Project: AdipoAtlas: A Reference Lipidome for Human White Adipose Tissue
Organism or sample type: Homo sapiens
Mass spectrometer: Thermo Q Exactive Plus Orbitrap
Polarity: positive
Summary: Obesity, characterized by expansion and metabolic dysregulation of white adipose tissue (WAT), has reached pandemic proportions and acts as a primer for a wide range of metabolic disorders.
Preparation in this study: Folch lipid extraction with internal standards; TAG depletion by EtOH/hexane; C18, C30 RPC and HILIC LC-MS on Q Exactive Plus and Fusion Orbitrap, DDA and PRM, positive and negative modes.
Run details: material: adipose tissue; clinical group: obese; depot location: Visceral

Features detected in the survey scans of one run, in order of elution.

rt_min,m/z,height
23.68,851.824,2.2e6
23.69,876.845,5.6e6
23.69,850.742,4.9e6
23.70,100.311,4.5e6
23.71,578.522,5.0e6
23.73,219.448,2.4e6
23.74,577.519,1.2e7
23.74,100.311,4.9e6
23.74,219.198,4.3e6
23.75,876.731,2.5e6
23.75,881.756,1.9e7
23.75,876.858,4.6e6
23.75,877.840,4.2e6
23.76,898.733,2.9e6
23.77,219.198,4.7e6
23.77,902.862,2.1e6
23.78,877.746,2.3e6
23.79,877.862,2.9e6
23.79,881.815,2.2e6
23.80,219.449,2.7e6
23.81,877.874,1.9e6
23.81,100.422,6.1e6
23.82,876.743,3.4e6
23.83,100.312,3.0e7
23.83,102.128,1.6e7
23.83,100.311,1.5e7
23.84,859.774,1.9e6
23.86,158.027,1.1e7
23.86,902.863,4.2e6
23.87,100.423,2.2e7
23.87,908.836,5.2e6
23.88,100.312,3.8e7
23.88,100.423,2.4e7
23.88,100.535,7.5e6
23.88,603.534,6.8e6
23.88,900.800,3.6e6
23.89,100.422,9.2e6
23.89,225.701,2.2e6
23.90,100.645,2.8e6
23.92,100.535,7.3e6
23.92,100.646,7.2e6
23.93,100.423,2.2e7
23.94,906.829,8.3e7
23.94,876.743,3.2e6
23.96,604.538,3.2e6
23.98,926.816,1.5e7
23.99,100.312,3.1e7
24.00,876.846,5.3e6
24.01,100.423,1.8e7
24.01,927.819,9.7e6
24.01,100.422,7.2e6
24.02,100.535,5.4e6
24.04,877.849,3.3e6
24.05,902.863,3.2e6
24.07,158.027,1.5e7
24.07,100.535,5.3e6
24.07,910.781,2.7e6
24.09,952.832,7.5e6
24.13,158.027,1.8e7
24.14,876.765,2.7e6
24.15,102.128,4.7e7
24.15,144.982,5.1e6
24.15,902.862,2.7e6
24.16,158.027,1.7e7
24.18,100.535,5.2e6
24.18,897.730,4.5e6
24.19,908.805,2.0e6
24.21,103.314,2.2e6
24.23,882.790,2.6e6
24.24,100.534,4.8e6
24.25,144.982,5.6e6
24.26,102.128,6.0e7
24.26,103.202,5.3e6
24.28,903.865,2.0e6
24.29,930.838,2.8e7
24.29,103.202,5.8e6
24.29,144.982,5.6e6
24.29,103.314,3.6e6
24.29,103.201,2.2e6
24.30,100.423,1.8e7
24.30,838.785,9.4e6
24.30,141.000,6.2e6
24.30,103.131,5.2e6
24.31,100.312,2.7e7
24.32,931.842,6.2e6
24.32,103.202,5.9e6
24.32,100.534,5.5e6
24.32,103.314,3.7e6
24.33,100.311,2.8e7
24.33,839.789,4.8e6
24.33,215.089,2.1e6
24.35,902.862,3.5e6
24.35,876.846,2.0e6
24.37,100.423,2.1e7
24.38,158.027,2.0e7
24.38,862.785,7.3e6
24.38,144.982,5.6e6
24.38,103.202,5.2e6
24.39,864.801,5.0e7
24.39,100.312,3.3e7
24.39,100.535,6.6e6
24.39,100.423,2.0e7
24.39,902.863,3.4e6
24.40,863.789,4.4e6
24.41,102.128,6.9e7
24.41,867.811,2.3e6
24.43,907.772,2.0e7
24.44,103.202,4.1e6
24.45,102.128,8.2e7
24.45,100.312,2.8e7
24.45,141.000,6.8e6
24.45,214.084,2.2e6
24.45,888.801,3.3e6
24.46,144.982,6.0e6
24.46,893.827,2.6e6
24.47,100.423,1.7e7
24.50,102.128,8.1e7
24.50,909.778,4.4e6
24.50,214.084,2.2e6
24.52,102.128,8.6e7
24.53,158.027,2.1e7
24.54,102.128,8.7e7
24.54,144.982,6.6e6
24.54,832.775,6.1e6
24.58,858.791,9.3e6
24.59,102.128,9.9e7
24.59,100.312,1.3e7
24.59,141.000,6.7e6
24.59,103.956,2.3e6
24.59,215.089,2.3e6
24.59,214.084,2.0e6
24.60,158.027,2.3e7
24.61,100.076,3.4e6
24.62,102.128,9.8e7
24.62,103.202,2.3e6
24.63,384.347,3.2e6
24.65,144.982,8.1e6
24.65,923.746,7.1e6
24.66,100.076,3.9e6
24.68,158.027,2.2e7
24.68,141.000,7.2e6
24.69,146.980,3.8e6
24.69,103.956,2.5e6
24.71,100.312,8.5e6
24.71,924.749,4.7e6
24.71,149.023,2.4e6
24.71,158.027,2.2e7
24.72,214.085,1.9e6
24.75,144.982,9.0e6
24.75,103.132,8.5e6
24.76,146.980,4.1e6
24.76,149.023,2.2e6
24.79,144.982,8.7e6
24.79,808.775,3.3e6
24.80,100.076,4.0e6
24.83,835.794,2.2e6
24.84,149.023,2.6e6
24.84,214.085,1.9e6
24.85,158.027,2.3e7
24.86,838.785,1.2e7
24.86,834.791,3.8e6
24.87,869.756,6.3e6
24.87,867.811,3.2e6
24.89,885.731,2.4e6
24.90,864.801,7.9e7
24.90,954.848,8.0e6
24.90,158.027,2.3e7
24.91,215.089,2.1e6
24.94,158.027,2.3e7
24.96,955.851,5.3e6
24.96,933.788,3.9e6
24.96,884.806,2.6e6
24.97,100.076,4.2e6
24.97,214.085,2.0e6
24.98,141.000,7.3e6
24.98,910.822,2.7e6
24.98,956.854,1.9e6
24.99,916.832,3.4e7
24.99,895.772,1.2e7
25.02,146.980,4.2e6
25.03,100.076,3.7e6
25.04,144.982,9.7e6
25.07,141.000,7.0e6
25.08,158.027,2.3e7
25.08,911.746,5.0e6
25.08,103.956,2.7e6
25.08,226.951,2.5e6
25.09,214.084,2.2e6
25.09,100.076,4.0e6
25.09,949.762,1.9e6
25.11,144.982,9.5e6
25.11,103.956,2.5e6
25.13,158.027,2.3e7
25.13,141.000,7.1e6
25.14,103.956,2.6e6
25.16,100.076,4.1e6
25.17,159.011,2.0e6
25.19,146.980,4.9e6
25.21,144.982,1.0e7
25.22,146.980,4.9e6
